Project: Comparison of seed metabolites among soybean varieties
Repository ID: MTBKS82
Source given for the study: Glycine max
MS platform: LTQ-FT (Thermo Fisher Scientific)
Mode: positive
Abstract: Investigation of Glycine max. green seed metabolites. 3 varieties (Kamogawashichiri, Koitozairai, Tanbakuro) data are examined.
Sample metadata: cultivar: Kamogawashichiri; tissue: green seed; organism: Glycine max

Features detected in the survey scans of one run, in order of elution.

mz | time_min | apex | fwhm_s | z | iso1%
359.746 | 23.40 | 1.1e4 | 11 | - | -
1004.804 | 23.40 | 1.1e4 | 14 | - | -
483.085 | 23.40 | 1.0e4 | 11 | - | -
610.285 | 23.40 | 1.0e4 | 28 | - | -
966.306 | 23.40 | 9.6e3 | 13 | 3 | 90
483.077 | 23.40 | 9.4e3 | 14 | - | -
179.876 | 23.40 | 9.2e3 | 20 | - | -
965.894 | 23.40 | 8.7e3 | 11 | 3 | 228
966.184 | 23.43 | 2.2e5 | 13 | 2 | 89
773.349 | 23.43 | 1.9e5 | 13 | 1 | 8
773.549 | 23.43 | 1.6e5 | 11 | - | -
773.749 | 23.43 | 1.4e5 | 11 | - | -
965.933 | 23.43 | 1.3e5 | 11 | 2 | 163
784.953 | 23.43 | 1.3e5 | 11 | 1 | 10
980.690 | 23.43 | 1.3e5 | 11 | 2 | 72
980.440 | 23.43 | 1.0e5 | 11 | 2 | 103
772.947 | 23.43 | 7.0e4 | 13 | - | -
773.949 | 23.43 | 6.8e4 | 13 | - | -
785.354 | 23.43 | 5.7e4 | 11 | - | -
966.475 | 23.43 | 2.4e4 | 15 | 2 | 79
965.869 | 23.43 | 2.0e4 | 9 | 2 | 132
966.406 | 23.43 | 1.9e4 | 13 | 3 | 98
1306.918 | 23.43 | 1.6e4 | 11 | 1 | 64
773.122 | 23.43 | 1.6e4 | 11 | - | -
359.750 | 23.43 | 1.5e4 | 11 | - | -
1125.722 | 23.43 | 1.4e4 | 10 | - | -
772.907 | 23.43 | 1.4e4 | 13 | 2 | 67
967.003 | 23.43 | 1.4e4 | 15 | - | -
1287.577 | 23.43 | 1.4e4 | 16 | 3 | 209
980.474 | 23.43 | 1.3e4 | 8 | - | -
784.535 | 23.43 | 1.3e4 | 11 | - | -
1307.254 | 23.43 | 1.3e4 | 9 | 3 | 118
773.087 | 23.43 | 1.2e4 | 15 | 3 | 77
539.627 | 23.43 | 1.2e4 | 22 | - | -
483.210 | 23.43 | 1.1e4 | 11 | - | -
967.374 | 23.43 | 1.1e4 | 9 | - | -
386.664 | 23.43 | 9.7e3 | 9 | - | -
483.328 | 23.43 | 9.7e3 | 14 | - | -
772.865 | 23.43 | 9.6e3 | 9 | 3 | 167
215.852 | 23.43 | 9.5e3 | 13 | - | -
966.590 | 23.43 | 9.4e3 | 11 | - | -
772.993 | 23.43 | 9.3e3 | 11 | 3 | 173
784.667 | 23.43 | 9.1e3 | 14 | 3 | 112
784.689 | 23.43 | 8.5e3 | 15 | 2 | 123
215.850 | 23.43 | 8.4e3 | 22 | - | -
773.148 | 23.46 | 1.6e5 | 13 | 1 | 20
966.903 | 23.46 | 1.0e4 | 11 | - | -
784.575 | 23.46 | 1.0e4 | 22 | 3 | 176
966.528 | 23.46 | 1.0e4 | 15 | 3 | 152
773.688 | 23.46 | 8.7e3 | 15 | - | -
894.977 | 23.49 | 1.3e4 | 8 | - | -
1081.484 | 23.53 | 4.0e4 | 10 | 1 | 33
865.388 | 23.53 | 3.7e4 | 12 | - | -
865.588 | 23.56 | 3.5e4 | 12 | - | -
876.591 | 23.56 | 3.4e4 | 8 | - | -
1081.235 | 23.56 | 3.2e4 | 12 | 2 | 113
865.187 | 23.56 | 3.1e4 | 12 | - | -
876.992 | 23.56 | 2.8e4 | 10 | - | -
876.792 | 23.56 | 2.7e4 | 10 | - | -
1081.985 | 23.56 | 2.5e4 | 12 | - | -
865.788 | 23.56 | 2.1e4 | 12 | - | -
1095.741 | 23.56 | 2.1e4 | 8 | - | -
877.193 | 23.56 | 1.9e4 | 10 | - | -
957.426 | 23.56 | 1.2e4 | 8 | - | -
1095.491 | 23.56 | 1.2e4 | 10 | - | -
380.032 | 23.56 | 1.1e4 | 121 | - | -
478.228 | 23.59 | 3.3e4 | 8 | - | -
864.987 | 23.59 | 1.2e4 | 14 | - | -
443.191 | 23.59 | 1.2e4 | 8 | - | -
876.392 | 23.59 | 1.1e4 | 14 | 1 | 82
1217.597 | 23.63 | 2.3e4 | 8 | - | -
521.130 | 23.67 | 4.4e4 | 11 | 1 | 16
1245.595 | 23.74 | 5.7e4 | 9 | 1 | 74
623.801 | 23.74 | 4.0e4 | 11 | 2 | 40
623.300 | 23.74 | 3.1e4 | 11 | 1 | 52
1107.561 | 23.78 | 9.1e3 | 9 | - | -
1008.711 | 23.82 | 9.5e4 | 15 | 2 | 101
1008.461 | 23.82 | 5.8e4 | 13 | - | -
1008.750 | 23.82 | 1.3e4 | 10 | 2 | 104
1008.930 | 23.82 | 1.1e4 | 15 | 2 | 79
1008.961 | 23.85 | 1.2e5 | 15 | 2 | 72
807.370 | 23.85 | 1.1e5 | 13 | 1 | 16
807.570 | 23.85 | 1.1e5 | 15 | 1 | 4
807.170 | 23.85 | 8.0e4 | 17 | 1 | 26
807.771 | 23.85 | 6.6e4 | 15 | - | -
807.971 | 23.85 | 3.8e4 | 15 | - | -
806.969 | 23.85 | 3.8e4 | 15 | - | -
807.326 | 23.85 | 1.8e4 | 13 | - | -
807.126 | 23.85 | 1.1e4 | 17 | - | -
922.797 | 23.85 | 1.0e4 | 9 | - | -
609.281 | 23.88 | 3.3e4 | 269 | - | -
848.392 | 23.88 | 1.3e4 | 6 | - | -
807.195 | 23.88 | 8.6e3 | 15 | 3 | 183
945.507 | 23.95 | 3.0e4 | 11 | 1 | 53
1337.639 | 23.95 | 2.3e4 | 11 | 1 | 67
1215.582 | 23.98 | 3.2e4 | 11 | 1 | 75
235.180 | 23.98 | 1.5e4 | 49 | - | -
1105.581 | 24.06 | 8.6e3 | 13 | - | -
1353.636 | 24.17 | 1.1e4 | 10 | 1 | 83
666.299 | 24.26 | 3.0e4 | 10 | 2 | 60
